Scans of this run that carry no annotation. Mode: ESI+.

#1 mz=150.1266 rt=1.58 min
below 10%:
96.038 120.077 120.944 121.086 122.062 134.942 136.968 148.109 150.129
10-40%:
91.060 93.071 136.109
above 40% of base peak:
134.096 135.104

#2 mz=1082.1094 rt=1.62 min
below 10%:
117.066 157.104 162.110 301.085 420.113 902.620 905.786 921.988 922.030 922.084 924.001 952.467 959.766
10-40%:
145.086
above 40% of base peak:
144.081 161.106

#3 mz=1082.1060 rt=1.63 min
below 10%:
104.111 143.072 145.018 146.084 181.084 868.100 877.630 922.979 923.028 943.990
10-40%:
117.070 145.084 162.109
above 40% of base peak:
144.080 161.107

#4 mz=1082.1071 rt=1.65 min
below 10%:
116.065 143.070 155.060 157.092 162.110 311.172 896.658 921.993 945.008 1065.237
10-40%:
145.083
above 40% of base peak:
144.081 161.107

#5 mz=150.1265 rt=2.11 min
below 10%:
91.049 93.044 95.071 104.056 106.061 106.984 107.070 107.078 119.078 121.084 124.973 134.952 148.110
10-40%:
94.076 107.085 120.079 135.935 136.106 150.126
above 40% of base peak:
134.096 135.104

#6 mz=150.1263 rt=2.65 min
below 10%:
91.055 94.062 95.071 104.014 105.068 107.076 108.081 118.061 122.091 133.088 134.942
10-40%:
120.081 132.080 136.108 150.127
above 40% of base peak:
134.096 135.104

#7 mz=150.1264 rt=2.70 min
below 10%:
91.053 93.065 94.061 104.008 106.905 107.070 110.060 116.933 117.055 118.928 119.069 121.104 122.096
10-40%:
120.079 136.107 150.127
above 40% of base peak:
134.095 135.104

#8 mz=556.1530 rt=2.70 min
below 10%:
113.967 115.083 120.039 129.103 152.057 172.958 179.014 186.991 197.053 207.067 207.087 225.077 226.096 254.157 289.852 290.048 354.163 355.126 358.246 396.289 398.885 400.894 408.248 411.297 411.927 430.077 432.793 448.217 451.163 475.957 482.260 512.820 554.266
10-40%:
137.064 197.131
above 40% of base peak:
136.061

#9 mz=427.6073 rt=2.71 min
below 10%:
188.103 188.136 193.073 272.172 283.966 314.873 332.171 333.111 344.227 362.905 363.076 378.136 405.101
10-40%:
96.028 115.960 136.101 161.061 172.104 192.079 196.060 240.130 250.169 265.111 287.907 304.163 309.154 326.829 332.075 334.082 337.971 351.218 354.714 403.952
above 40% of base peak:
112.050 136.062 216.088

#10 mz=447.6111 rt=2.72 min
below 10%:
217.084 281.106 328.197 334.883
10-40%:
102.052 134.056 135.033 138.068 153.035 186.091 198.088 206.074 216.088 226.114 301.137 307.096 313.131 314.051 315.916 328.000 332.074 340.177 342.703 344.973 348.036 359.211 388.374 389.245 394.078 416.151 434.206 439.271
above 40% of base peak:
136.062 152.055

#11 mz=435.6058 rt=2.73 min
10-40%:
95.061 112.053 137.066 189.079 192.075 195.069 216.089 217.091 227.889 232.080 233.025 295.890 300.012 312.036 313.902 326.235 334.082 336.188 343.994 344.193 355.197 358.167 362.731 368.221 375.173 399.238 400.217 405.662 411.196 413.269 416.215 417.727 418.716 421.102
above 40% of base peak:
136.062 152.057

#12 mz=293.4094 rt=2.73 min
below 10%:
52.063 112.054 115.957 116.929 119.035 119.950 120.039 129.104 130.084 132.102 133.065 137.062 141.037 161.133 172.085 173.917 175.069 182.055 207.104 216.093 224.889 225.095 229.957 231.890 239.939 243.050 247.977 249.122 250.118 267.049 267.927 275.205 279.018 285.124
10-40%:
225.995
above 40% of base peak:
136.061

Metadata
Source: Acropora yongei
MS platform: maXis
Study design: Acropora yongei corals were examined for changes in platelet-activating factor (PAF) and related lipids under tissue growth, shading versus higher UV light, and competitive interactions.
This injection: material: coral tissue extract; method: C18 UPLC, positive ESI, maXis Q-TOF; extract: 70% methanol
Study: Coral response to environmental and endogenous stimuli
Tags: coral, bleaching, growth, ontogeny
